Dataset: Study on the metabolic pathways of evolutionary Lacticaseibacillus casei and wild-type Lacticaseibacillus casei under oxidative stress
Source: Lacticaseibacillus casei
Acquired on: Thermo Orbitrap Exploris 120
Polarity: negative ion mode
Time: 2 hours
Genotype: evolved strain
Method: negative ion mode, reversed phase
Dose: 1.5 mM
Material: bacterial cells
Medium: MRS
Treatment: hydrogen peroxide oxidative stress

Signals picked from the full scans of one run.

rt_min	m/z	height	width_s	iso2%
0.59	296.882	6.9e5	2	-
0.59	238.024	6.7e5	2	-
0.59	259.064	6.3e5	1	-
0.59	366.868	5.7e5	2	-
0.59	600.782	5.7e5	2	-
0.59	411.013	5.4e5	2	-
0.59	174.102	4.3e5	3	-
0.59	474.863	3.5e6	1	-
0.59	286.874	3.2e6	1	-
0.59	506.811	2.1e6	1	-
0.59	574.798	1.9e6	1	-
0.59	438.823	1.8e6	1	-
0.59	391.959	1.6e6	1	-
0.59	307.998	1.6e6	1	-
0.59	323.972	1.4e6	1	-
0.59	370.836	1.1e6	1	-
0.59	459.946	1.1e6	1	-
0.59	466.994	9.7e5	1	-
0.59	513.001	9.2e5	1	-
0.59	375.985	8.9e5	1	-
0.59	460.986	8.4e5	1	-
0.59	356.860	7.5e5	1	-
0.59	347.216	4.3e5	3	-
0.60	361.051	2.6e6	1	-
0.60	390.859	2.1e6	1	-
0.60	377.025	2.0e6	1	-
0.60	178.072	1.9e6	2	-
0.60	222.000	1.7e6	1	-
0.60	187.997	1.6e6	1	-
0.60	445.013	1.4e6	1	-
0.60	474.821	1.4e6	1	-
0.60	240.010	1.3e6	1	-
0.60	309.038	1.3e6	1	-
0.60	186.939	1.2e6	1	-
0.60	429.038	9.7e5	1	-
0.60	300.932	9.2e5	1	-
0.60	215.008	7.3e5	1	-
0.60	418.971	7.3e5	1	-
0.60	564.790	6.7e5	1	-
0.60	335.008	6.3e5	1	-
0.60	502.933	5.7e5	1	-
0.60	368.877	3.3e6	1	-
0.60	352.903	2.1e6	1	-
0.60	291.982	1.9e6	1	-
0.60	306.898	1.6e6	1	-
0.60	266.906	1.5e6	1	-
0.60	322.872	1.2e6	1	-
0.60	238.910	8.5e5	1	-
0.60	454.926	6.1e5	3	-
0.61	205.083	3.6e6	1	-
0.61	472.820	3.5e6	1	-
0.61	202.083	3.5e6	2	-
0.61	570.797	2.7e6	1	-
0.61	74.025	2.1e6	1	-
0.61	345.020	2.1e6	1	-
0.61	161.057	2.0e6	1	-
0.61	145.062	1.4e6	4	-
0.61	188.068	1.3e6	1	-
0.61	214.892	8.1e5	2	-
0.61	160.062	6.8e5	1	-
0.61	275.125	6.8e5	1	-
0.61	316.115	4.4e5	4	-
0.61	250.093	3.5e6	2	-
0.61	219.062	3.2e6	1	-
0.61	586.994	3.1e6	1	-
0.61	369.058	3.0e6	1	-
0.61	363.982	2.9e6	1	-
0.61	229.023	2.8e6	1	-
0.61	668.774	2.7e6	1	-
0.61	175.072	2.4e6	2	-
0.61	293.099	2.3e6	1	-
0.61	646.792	2.1e6	1	-
0.61	232.094	1.8e6	1	-
0.61	236.078	1.5e6	2	-
0.61	176.057	1.4e6	3	-
0.61	264.109	1.4e6	2	-
0.61	162.041	1.2e6	1	-
0.61	114.020	8.7e5	1	-
0.61	494.969	8.5e5	2	-
0.61	711.220	8.4e5	3	-
0.61	115.004	8.0e5	2	-
0.61	216.029	7.9e5	1	-
0.61	237.055	7.9e5	3	-
0.62	128.035	3.0e6	3	-
0.62	386.130	3.0e6	2	-
0.62	630.818	2.8e6	1	-
0.62	565.013	2.8e6	1	-
0.62	272.065	2.8e6	2	-
0.62	391.076	2.7e6	2	-
0.62	171.007	2.5e6	4	-
0.62	246.073	2.5e6	2	-
0.62	102.056	2.3e6	2	-
0.62	124.007	2.0e6	3	-
0.62	312.026	2.0e6	2	-
0.62	182.013	1.6e6	1	-
0.62	164.039	1.6e6	3	-
0.62	558.062	1.4e6	1	-
0.62	171.041	1.1e6	3	-
0.62	446.047	9.9e5	2	-
0.62	97.974	8.1e5	5	-
0.62	340.125	7.6e5	2	-
0.62	534.136	7.6e5	1	-
0.62	392.060	1.8e6	3	-
0.62	258.039	1.7e6	3	-
0.62	287.029	1.7e6	2	-
0.62	242.080	1.5e6	2	-
0.62	195.951	1.4e6	3	-
0.62	634.056	1.2e6	2	-
0.62	355.065	1.1e6	4	-
0.62	221.984	1.1e6	2	-
0.62	342.000	9.1e5	2	-
0.63	229.012	3.5e6	4	-
0.63	453.102	3.1e6	2	-
0.63	648.003	2.1e6	2	-
0.63	292.072	1.7e6	2	-
0.63	322.055	1.4e6	1	-
0.63	488.162	1.4e6	3	-
0.63	273.049	1.3e6	1	-
0.63	357.104	1.1e6	3	-
0.63	330.071	8.1e5	2	-
0.63	280.104	3.0e6	3	-
0.63	346.045	1.7e6	4	-
0.63	701.192	1.6e6	3	-
0.63	327.094	1.6e6	3	-
0.63	344.050	1.3e6	1	-
0.63	460.063	1.3e6	2	-
0.63	99.009	1.2e6	8	-
0.63	300.049	1.2e6	4	-
0.63	279.048	1.1e6	2	-
0.63	454.097	1.1e6	2	-
0.63	95.014	8.6e5	2	-
0.63	333.059	3.0e6	3	-
0.63	424.069	2.9e6	2	-
0.63	410.003	2.8e6	2	-
0.63	345.104	2.8e6	3	-
0.63	129.019	2.6e6	4	-
0.63	605.956	2.3e6	2	-
0.63	292.044	1.7e6	3	-
0.63	159.030	1.1e6	8	-
0.63	125.024	9.9e5	3	-
0.63	959.144	9.8e5	3	-
0.63	549.167	9.7e5	3	-
0.63	627.938	9.5e5	1	-
0.63	204.052	8.9e5	2	-
0.64	797.093	1.9e6	2	-
0.64	307.044	1.7e6	2	-
0.64	429.103	1.7e6	2	-
0.64	184.986	1.5e6	4	-
0.64	269.088	1.3e6	4	-
0.64	247.058	1.3e6	3	-
0.64	278.026	1.1e6	3	-
0.64	541.137	1.1e6	4	-
0.64	186.041	8.5e5	3	-
0.64	73.029	5.2e5	3	-
0.64	304.044	3.1e6	2	-
0.64	152.996	2.4e6	4	-
0.64	301.044	2.4e6	3	-
0.64	294.928	1.9e6	4	-
0.64	361.099	1.7e6	2	-
0.64	925.244	1.5e6	3	-
0.64	486.124	1.3e6	3	-
0.64	242.044	1.3e6	3	-
0.64	722.149	1.1e6	1	-
0.64	290.028	1.1e6	3	-
0.64	473.093	1.1e6	2	-
0.64	522.045	9.3e5	2	-
0.64	267.072	8.9e5	4	-
0.64	388.147	8.9e5	3	-
0.64	541.789	8.5e5	3	-
0.65	338.078	3.3e6	2	-
0.65	226.003	3.2e6	3	-
0.65	285.019	2.4e6	2	-
0.65	297.040	2.3e6	4	-
0.65	398.098	2.3e6	2	-
0.65	488.877	2.2e6	4	-
0.65	268.984	1.9e6	2	-
0.65	387.072	1.8e6	4	-
0.65	673.159	1.7e6	2	-
0.65	463.097	1.6e6	1	-
0.65	331.054	1.5e6	4	-
0.65	443.812	1.5e6	3	-
0.65	365.120	1.4e6	2	-
0.65	326.989	1.3e6	4	-
0.65	275.044	1.2e6	2	-
0.65	239.077	1.1e6	3	-
0.65	243.039	1.0e6	2	-
0.65	266.968	1.0e6	2	-
0.65	639.765	1.0e6	2	-
0.65	182.997	1.0e6	3	-
0.65	803.175	9.6e5	2	-
0.65	168.991	9.0e5	4	-
0.65	382.104	3.3e6	2	-
0.65	539.139	2.9e6	4	-
0.65	368.088	2.8e6	2	-
0.65	290.099	2.3e6	3	-
0.65	484.098	2.0e6	2	-
0.65	328.035	2.0e6	2	-
0.65	506.047	1.9e6	1	-
0.65	388.077	1.7e6	2	-
0.65	274.850	1.5e6	1	-
0.65	375.115	1.4e6	4	-
0.65	754.187	1.3e6	2	-
0.65	504.053	1.3e6	3	-
0.65	437.025	7.7e5	1	-
0.65	271.850	7.2e5	2	-
0.65	409.076	7.0e5	2	-
0.65	703.933	6.8e5	2	-
0.66	397.079	3.0e6	3	-
0.66	341.109	2.6e6	3	-
0.66	142.975	2.5e6	4	-
0.66	154.975	2.2e6	4	-
0.66	781.202	1.8e6	2	-
0.66	405.092	1.8e6	2	-
0.66	733.016	1.7e6	2	-
0.66	604.023	1.5e6	1	-
0.66	507.157	1.3e6	2	-
0.66	192.052	1.3e6	4	-
0.66	197.022	1.1e6	4	-
0.66	98.964	1.1e6	2	-
0.66	499.988	1.1e6	1	-
0.66	624.810	1.0e6	1	-
0.66	359.120	8.6e5	3	-
0.66	770.973	8.2e5	1	-
0.66	190.072	5.8e5	3	-
0.66	300.040	3.4e6	4	-
0.66	180.034	3.3e6	2	-
0.66	213.017	2.7e6	4	-
0.66	309.064	2.6e6	2	-
0.66	185.022	2.2e6	4	-
0.66	672.995	2.0e6	2	-
0.66	179.020	1.9e6	3	-
0.66	291.012	1.9e6	3	-
0.66	450.839	1.7e6	2	-
0.66	608.836	1.7e6	2	-
0.66	360.097	1.6e6	2	-
0.66	259.808	1.4e6	1	-
0.66	117.019	1.4e6	17	-
0.66	315.094	1.3e6	2	-
0.66	231.028	1.2e6	3	-
0.66	575.019	1.1e6	3	-
0.66	646.792	9.5e5	2	-
0.66	396.083	8.6e5	2	-
0.66	359.050	7.6e5	2	-
0.66	444.820	7.3e5	2	-
0.66	137.987	7.3e5	3	-
0.66	261.002	7.2e5	2	-
0.66	728.794	7.0e5	1	-
0.66	347.121	6.5e5	2	-
0.66	428.119	5.8e5	1	-
0.66	441.073	4.7e5	1	-
0.67	559.045	3.4e6	2	-
0.67	138.971	3.2e6	3	-
0.67	270.029	2.8e6	2	-
0.67	367.069	2.5e6	2	-
0.67	526.833	2.2e6	2	-
0.67	118.999	2.2e6	3	-
0.67	337.059	2.2e6	2	-
0.67	275.089	2.1e6	2	-
0.67	247.094	2.1e6	3	-
0.67	548.815	1.6e6	2	-
0.67	85.029	1.4e6	5	-
0.67	265.014	1.2e6	3	-
0.67	253.014	1.1e6	3	-
0.67	250.973	9.1e5	3	-
0.67	152.986	8.7e5	2	-
0.67	266.034	8.1e5	2	-
0.67	162.839	8.0e5	2	-
0.67	440.063	7.7e5	1	-
0.67	317.110	7.0e5	4	-
0.67	140.986	6.9e5	3	-
0.67	285.000	6.4e5	2	-
0.67	236.078	6.3e5	3	-
0.67	379.068	6.2e5	1	-
0.67	414.886	5.9e5	1	-
0.67	211.002	5.8e5	2	-
0.67	318.060	5.6e5	2	-
0.67	323.079	2.7e6	3	-
0.67	199.805	2.2e6	2	-
0.67	159.965	2.0e6	2	-
0.67	351.074	2.0e6	2	-
0.67	336.888	1.8e6	2	-
0.67	122.976	1.4e6	3	-
0.67	395.063	1.3e6	2	-
0.67	257.811	1.2e6	2	-
0.67	321.064	1.2e6	3	-
0.67	497.045	1.1e6	2	-
0.67	247.040	1.1e6	2	-
0.67	352.862	9.3e5	2	-
0.67	550.060	8.5e5	1	-
0.67	136.033	8.4e5	2	-
0.67	151.025	6.6e5	2	-
0.67	373.065	5.3e5	1	-
0.67	94.925	5.2e5	2	-
0.67	160.842	5.0e5	2	-
0.67	518.981	4.8e5	1	-
0.67	590.016	4.7e5	1	-
0.68	413.109	3.0e6	1	-
0.68	195.811	2.9e6	2	-
0.68	154.928	2.5e6	3	-
0.68	314.896	2.4e6	2	-
0.68	354.107	2.3e6	1	-
0.68	363.072	1.7e6	1	-
0.68	261.073	1.5e6	5	-
0.68	470.059	1.1e6	1	-
0.68	279.053	1.1e6	2	-
0.68	156.925	1.1e6	2	-
0.68	224.024	9.4e5	2	-
0.68	256.059	8.8e5	2	-
0.68	170.902	7.6e5	2	-
0.68	213.007	7.1e5	3	-
0.68	334.992	7.1e5	1	-
0.68	141.019	7.1e5	2	-
0.68	262.057	7.1e5	3	-
0.68	202.996	2.7e6	2	-
0.68	265.094	2.3e6	2	-
0.68	174.077	2.3e6	2	-
0.68	247.022	2.2e6	2	-
0.68	315.131	2.2e6	2	-
0.68	256.130	1.8e6	2	-
0.68	293.069	1.3e6	1	-
0.68	371.099	1.2e6	1	-
0.68	337.095	1.1e6	1	-
0.68	264.073	9.9e5	2	-
0.68	366.109	8.5e5	3	-
0.68	92.928	8.4e5	2	-
0.68	329.109	7.3e5	3	-
0.68	215.104	6.9e5	3	-
0.68	312.060	6.5e5	1	-
0.68	344.087	6.2e5	1	-
0.68	125.024	5.5e5	7	-
0.68	202.083	5.5e5	1	-
0.68	267.029	5.0e5	2	-
0.68	188.020	5.0e5	2	-
0.69	181.018	3.3e6	2	-
0.69	373.136	2.0e6	2	-
0.69	285.083	2.0e6	2	-
0.69	306.050	1.6e6	1	-
0.69	471.115	1.4e6	1	-
0.69	526.120	1.3e6	1	-
0.69	372.071	1.3e6	1	-
0.69	350.050	1.2e6	1	-
0.69	299.029	8.2e5	1	-
0.69	159.041	7.8e5	2	-
0.69	179.046	6.6e5	6	-
0.69	230.115	6.4e5	2	-
0.69	272.054	6.3e5	2	-
0.69	336.050	6.3e5	3	-
0.69	271.081	5.4e5	4	-
0.69	252.073	2.2e6	1	-
0.69	273.121	1.6e6	2	-
0.69	201.052	1.5e6	2	-
0.69	209.067	1.5e6	6	-
0.69	314.076	1.2e6	2	-
0.69	316.115	9.3e5	2	-
0.69	318.095	8.9e5	3	-
0.69	276.120	7.1e5	3	-
0.69	267.146	6.8e5	2	-
0.69	326.040	6.8e5	2	-
0.69	303.131	6.3e5	2	-
0.69	459.114	6.1e5	2	-
0.69	208.083	5.8e5	1	-
0.69	239.035	4.8e5	3	-
0.69	237.062	4.4e5	2	-
0.69	358.056	4.3e5	8	-
0.70	280.104	1.6e6	2	-
0.70	304.115	1.6e6	2	-
0.70	189.004	1.3e6	3	-
0.70	228.063	1.3e6	2	-
0.70	436.158	1.1e6	2	-
0.70	269.018	7.5e5	3	-
0.70	558.144	6.8e5	3	-
0.70	397.115	6.2e5	3	-
0.70	460.027	6.2e5	2	-
0.70	191.056	5.6e5	4	-
0.70	487.107	5.4e5	2	-
0.70	214.083	4.9e5	2	-
0.70	360.071	4.8e5	2	-
0.70	460.169	2.7e6	2	-
0.70	389.132	2.6e6	2	-
0.70	361.136	2.6e6	2	-
0.70	314.101	2.1e6	2	-
0.70	243.099	2.1e6	2	-
0.70	317.147	1.8e6	3	-
0.70	331.126	1.7e6	2	-
0.70	288.120	1.7e6	2	-
0.70	339.096	1.5e6	1	-
0.70	307.115	1.4e6	2	-
0.70	246.110	1.4e6	3	-
0.70	371.157	1.4e6	2	-
0.70	171.078	1.4e6	2	-
0.70	282.083	1.4e6	2	-
0.70	430.158	1.3e6	2	-
0.70	332.110	1.1e6	2	-
0.70	362.120	1.1e6	2	-
0.70	203.104	1.1e6	1	-
0.70	542.259	1.1e6	2	-
0.70	433.158	9.8e5	2	-
0.70	402.163	9.8e5	2	-
0.70	301.152	9.8e5	2	-
0.70	356.158	8.9e5	2	-
